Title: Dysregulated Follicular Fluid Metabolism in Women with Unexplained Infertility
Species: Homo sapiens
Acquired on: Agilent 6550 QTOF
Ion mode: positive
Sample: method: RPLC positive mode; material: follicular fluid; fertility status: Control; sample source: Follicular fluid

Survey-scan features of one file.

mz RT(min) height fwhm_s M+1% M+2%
419.384 10.39 1.6e4 23 31 -
366.370 10.39 1.5e4 23 31 -
245.225 10.39 1.5e4 23 - -
253.251 10.39 1.3e4 20 23 -
299.256 10.39 1.2e4 23 - -
610.498 10.39 1.1e4 23 45 -
635.460 10.39 1.1e4 16 - -
642.562 10.45 3.4e5 20 39 8
620.517 10.45 1.6e5 23 34 -
575.463 10.45 9.7e4 26 35 -
385.343 10.45 4.6e4 26 27 6
614.530 10.45 4.0e4 26 38 -
533.452 10.45 3.7e4 20 40 -
597.444 10.45 3.1e4 20 36 -
594.497 10.45 2.5e4 15 - -
647.506 10.45 2.4e4 23 40 17
551.463 10.45 2.3e4 23 41 -
447.344 10.45 1.8e4 23 34 -
482.452 10.45 1.4e4 20 35 -
567.462 10.45 1.4e4 37 - -
437.394 10.45 1.2e4 20 32 -
622.535 10.51 1.5e5 16 33 -
596.519 10.51 7.4e4 19 45 -
559.467 10.51 6.8e4 29 38 -
616.545 10.51 3.7e4 19 40 -
599.459 10.51 3.0e4 19 40 -
570.503 10.51 2.6e4 23 42 26
492.401 10.51 2.5e4 19 32 -
590.450 10.51 2.3e4 26 - -
608.517 10.51 1.1e4 19 - -
492.433 10.51 1.1e4 19 - -
673.523 10.55 9.4e4 19 36 -
624.550 10.55 6.9e4 19 38 28
598.535 10.55 6.2e4 16 38 13
561.483 10.55 5.2e4 22 38 11
862.618 10.55 4.4e4 19 49 16
368.422 10.55 3.5e4 26 27 -
884.600 10.55 3.0e4 16 51 18
700.563 10.55 1.9e4 13 - -
516.423 10.55 1.9e4 22 34 -
661.522 10.55 1.7e4 23 40 -
682.557 10.55 1.6e4 20 50 -
601.474 10.55 1.5e4 22 44 -
421.315 10.55 1.4e4 42 - -
430.377 10.61 2.7e5 16 42 8
429.370 10.61 2.6e5 16 - -
531.404 10.61 7.8e4 16 33 10
544.455 10.61 3.9e4 16 32 -
512.463 10.61 1.8e4 23 39 -
538.479 10.61 1.6e4 20 37 -
460.265 10.61 1.1e4 32 36 -
165.090 10.61 1.1e4 23 - -
675.540 10.66 9.3e5 19 40 10
568.423 10.66 1.2e5 16 40 9
723.537 10.66 1.2e5 16 - -
592.464 10.66 6.3e4 16 - -
697.520 10.66 4.5e4 16 46 -
520.504 10.66 3.9e4 16 36 8
604.524 10.66 2.2e4 14 41 -
687.538 10.66 1.6e4 19 51 -
717.548 10.66 1.4e4 12 47 -
699.537 10.66 1.4e4 20 - -
826.418 10.66 1.3e4 16 48 -
581.448 10.66 1.1e4 16 - -
701.555 10.71 2.5e6 19 42 -
689.555 10.71 4.1e5 19 37 8
828.429 10.71 2.6e4 16 38 55
719.564 10.71 2.5e4 22 44 -
476.361 10.71 1.8e4 13 - -
711.535 10.71 1.8e4 16 48 -
678.501 10.71 1.5e4 16 38 -
703.571 10.78 6.8e6 16 44 11
184.073 10.78 4.1e5 16 5 1
537.532 10.78 3.0e5 13 36 6
725.552 10.78 2.5e5 16 40 -
727.567 10.78 8.5e4 16 37 -
774.557 10.78 4.9e4 16 47 -
282.278 10.78 3.8e4 13 18 -
582.588 10.78 3.1e4 13 42 -
741.525 10.78 2.2e4 16 - -
715.567 10.78 2.2e4 19 52 -
540.494 10.78 1.7e4 19 32 -
281.293 10.78 1.6e4 13 - -
798.557 10.78 1.4e4 19 53 -
685.558 10.78 1.3e4 16 44 -
722.545 10.78 1.3e4 22 55 -
729.586 10.82 3.4e5 16 52 -
756.549 10.82 2.5e5 16 43 -
730.534 10.82 1.6e5 16 37 -
706.533 10.82 5.0e4 9 36 -
724.525 10.82 4.8e4 12 - -
754.533 10.82 4.4e4 16 44 -
717.582 10.82 3.6e4 16 42 -
740.517 10.82 2.7e4 16 - -
716.519 10.82 1.9e4 16 - -
764.518 10.82 1.7e4 16 41 -
700.523 10.82 1.4e4 12 - -
780.548 10.87 1.7e5 23 42 -
708.508 10.87 1.2e5 12 43 10
732.548 10.87 1.1e5 16 37 -
